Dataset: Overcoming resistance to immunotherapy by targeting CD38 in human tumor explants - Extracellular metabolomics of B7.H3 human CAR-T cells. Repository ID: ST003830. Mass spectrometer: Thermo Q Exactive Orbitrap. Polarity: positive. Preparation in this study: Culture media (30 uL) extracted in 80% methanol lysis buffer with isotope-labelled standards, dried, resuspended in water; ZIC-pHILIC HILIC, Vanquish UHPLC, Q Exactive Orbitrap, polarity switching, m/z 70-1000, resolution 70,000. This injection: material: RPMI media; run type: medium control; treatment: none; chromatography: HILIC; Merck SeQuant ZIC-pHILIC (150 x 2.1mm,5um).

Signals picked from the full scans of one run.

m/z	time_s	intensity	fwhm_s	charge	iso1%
239.175	123	5.5e5	18	-	-
128.053	124	2.4e6	9	-	-
379.070	124	1.8e6	16	-	-
252.098	124	1.2e6	16	-	-
450.322	125	3.0e6	11	1	28
665.208	125	1.2e6	6	-	-
393.210	125	9.8e5	8	-	-
231.149	125	9.3e5	14	-	-
240.232	125	8.3e5	7	-	-
307.166	125	6.5e5	7	-	-
226.180	126	3.2e6	8	1	21
353.048	126	2.8e6	8	1	24
244.191	126	2.7e6	7	-	-
174.058	126	2.4e6	15	-	-
263.121	126	1.4e6	11	-	-
367.175	126	1.4e6	7	-	-
371.228	126	1.3e6	8	-	-
617.246	126	9.6e5	5	-	-
193.061	128	2.8e6	7	-	-
432.311	128	2.7e6	9	1	27
193.144	128	2.0e6	6	-	-
347.083	128	2.0e6	9	-	-
414.301	128	2.0e6	9	-	-
329.093	128	1.7e6	15	-	-
309.141	128	1.6e6	5	-	-
533.327	128	1.3e6	10	-	-
278.114	128	1.2e6	21	-	-
136.076	128	1.2e6	66	-	-
313.129	128	1.1e6	14	-	-
467.348	128	9.0e5	11	-	-
177.102	128	7.0e5	33	-	-
295.227	128	5.9e5	6	-	-
144.138	128	5.8e5	20	-	-
122.096	128	4.8e5	5	-	-
123.081	128	4.6e5	6	-	-
472.304	128	4.5e5	8	-	-
327.201	129	3.5e6	8	1	17
280.166	129	2.9e6	10	-	-
253.143	129	2.4e6	8	-	-
151.050	129	1.9e6	7	-	-
218.093	129	9.0e5	8	-	-
349.183	129	8.5e5	7	-	-
211.144	129	7.7e5	10	-	-
315.264	129	6.3e5	9	-	-
261.106	129	5.6e5	6	-	-
266.059	129	4.7e5	5	-	-
326.135	130	3.5e6	8	1	17
225.123	130	2.9e6	7	-	-
271.117	130	2.7e6	7	-	-
207.124	130	2.0e6	10	-	-
135.102	130	1.6e6	6	-	-
250.132	130	1.5e6	7	-	-
167.118	130	1.5e6	9	-	-
250.155	130	1.1e6	7	-	-
405.141	130	1.0e6	7	-	-
258.124	130	6.9e5	8	-	-
169.086	130	6.1e5	25	-	-
578.338	130	6.0e5	6	-	-
226.071	130	5.8e5	9	-	-
316.248	130	5.7e5	7	-	-
368.095	130	5.6e5	6	-	-
303.145	130	5.4e5	10	-	-
275.139	130	5.4e5	11	-	-
109.101	130	5.4e5	58	-	-
234.087	130	5.1e5	11	-	-
333.119	130	4.1e5	6	-	-
151.087	131	2.7e6	10	-	-
248.103	131	2.4e6	10	-	-
339.155	131	2.0e6	8	-	-
321.091	131	1.9e6	7	-	-
490.286	131	1.8e6	6	-	-
261.135	131	1.7e6	7	-	-
212.101	131	1.7e6	6	-	-
73.076	131	1.5e6	8	-	-
305.157	131	1.5e6	6	-	-
222.124	131	1.4e6	13	-	-
279.098	131	1.4e6	20	-	-
198.113	131	1.4e6	11	-	-
217.109	131	1.3e6	9	-	-
212.165	131	1.2e6	6	-	-
534.312	131	1.1e6	6	-	-
229.155	131	1.1e6	6	-	-
204.102	131	1.0e6	7	-	-
302.233	131	9.9e5	5	-	-
304.093	131	9.2e5	9	-	-
229.108	131	9.1e5	9	-	-
260.103	131	8.5e5	14	-	-
155.118	131	8.4e5	8	-	-
165.102	131	8.0e5	10	-	-
237.160	131	7.9e5	8	-	-
206.045	131	7.1e5	17	-	-
259.119	131	6.2e5	11	-	-
267.159	131	6.0e5	9	-	-
340.176	131	5.9e5	6	-	-
510.319	131	5.6e5	8	-	-
315.145	131	5.5e5	7	-	-
304.130	131	5.2e5	11	-	-
261.087	131	5.1e5	10	-	-
181.061	131	5.0e5	25	-	-
260.113	131	4.9e5	8	-	-
229.082	131	4.5e5	10	-	-
331.140	131	4.5e5	16	-	-
126.091	131	4.3e5	25	-	-
241.191	131	4.2e5	8	-	-
193.134	131	4.0e5	18	-	-
252.134	131	3.7e5	16	-	-
466.201	132	3.4e6	6	1	26
402.233	132	3.2e6	5	-	-
374.171	132	3.2e6	7	1	27
446.260	132	3.1e6	5	-	-
545.207	132	3.1e6	6	1	28
170.118	132	2.8e6	17	-	-
227.103	132	2.7e6	10	-	-
274.107	132	2.3e6	5	1	28
231.113	132	2.2e6	10	-	-
296.124	132	1.7e6	10	-	-
466.317	132	1.5e6	6	-	-
193.097	132	1.3e6	23	-	-
253.154	132	1.3e6	6	-	-
266.150	132	1.1e6	8	-	-
262.151	132	9.2e5	6	-	-
299.149	132	8.8e5	6	-	-
185.074	132	8.6e5	8	-	-
261.098	132	8.5e5	14	-	-
333.156	132	8.0e5	10	-	-
347.104	132	8.0e5	22	-	-
282.091	132	7.5e5	5	-	-
390.088	132	7.4e5	5	-	-
291.109	132	7.2e5	12	-	-
287.233	132	6.6e5	6	-	-
368.127	132	6.3e5	7	-	-
284.133	132	6.2e5	8	-	-
324.119	132	6.1e5	10	-	-
373.082	132	5.9e5	9	-	-
220.043	132	5.8e5	7	-	-
261.122	132	5.5e5	15	-	-
195.113	132	5.5e5	25	-	-
167.107	132	5.0e5	7	-	-
135.081	132	4.9e5	8	-	-
167.089	132	4.6e5	10	-	-
219.077	132	4.6e5	9	-	-
290.114	132	4.5e5	7	-	-
154.123	132	4.1e5	33	-	-
246.087	132	4.0e5	13	-	-
235.054	132	3.9e5	9	-	-
291.145	132	3.8e5	10	-	-
321.131	132	3.8e5	8	-	-
268.093	132	3.7e5	12	-	-
289.129	132	3.6e5	15	-	-
140.082	133	3.4e6	5	-	-
151.098	133	2.6e6	6	-	-
122.071	133	2.5e6	5	-	-
154.098	133	2.5e6	5	-	-
110.071	133	2.1e6	5	-	-
123.067	133	2.1e6	7	-	-
136.087	133	2.1e6	5	-	-
163.098	133	2.1e6	6	-	-
211.108	133	2.0e6	13	-	-
179.093	133	2.0e6	5	-	-
225.087	133	1.9e6	13	-	-
294.109	133	1.9e6	13	-	-
149.082	133	1.8e6	6	-	-
175.098	133	1.7e6	5	-	-
193.109	133	1.7e6	5	-	-
217.120	133	1.6e6	6	-	-
174.149	133	1.6e6	9	-	-
98.071	133	1.6e6	7	-	-
265.130	133	1.5e6	12	-	-
170.092	133	1.3e6	5	-	-
101.071	133	1.3e6	9	-	-
181.109	133	1.2e6	8	-	-
288.217	133	1.2e6	7	-	-
244.119	133	1.1e6	14	-	-
148.087	133	1.1e6	6	-	-
127.087	133	1.0e6	7	-	-
167.093	133	1.0e6	7	-	-
246.135	133	1.0e6	5	-	-
168.113	133	1.0e6	5	-	-
113.071	133	1.0e6	8	-	-
566.136	133	9.8e5	6	-	-
145.097	133	9.5e5	5	-	-
177.112	133	9.3e5	16	-	-
165.113	133	9.0e5	8	-	-
200.146	133	8.0e5	7	-	-
162.076	133	8.0e5	13	-	-
164.093	133	7.8e5	6	-	-
222.113	133	7.8e5	7	-	-
235.119	133	7.7e5	6	-	-
219.124	133	7.6e5	8	-	-
476.093	133	7.6e5	7	-	-
203.094	133	7.5e5	7	-	-
97.076	133	7.1e5	8	-	-
255.134	133	7.1e5	5	-	-
168.079	133	6.9e5	23	-	-
280.129	133	6.7e5	7	-	-
291.134	133	6.5e5	12	-	-
194.118	133	5.9e5	81	-	-
230.139	133	5.3e5	12	-	-
152.107	133	5.2e5	16	-	-
248.116	133	5.1e5	9	-	-
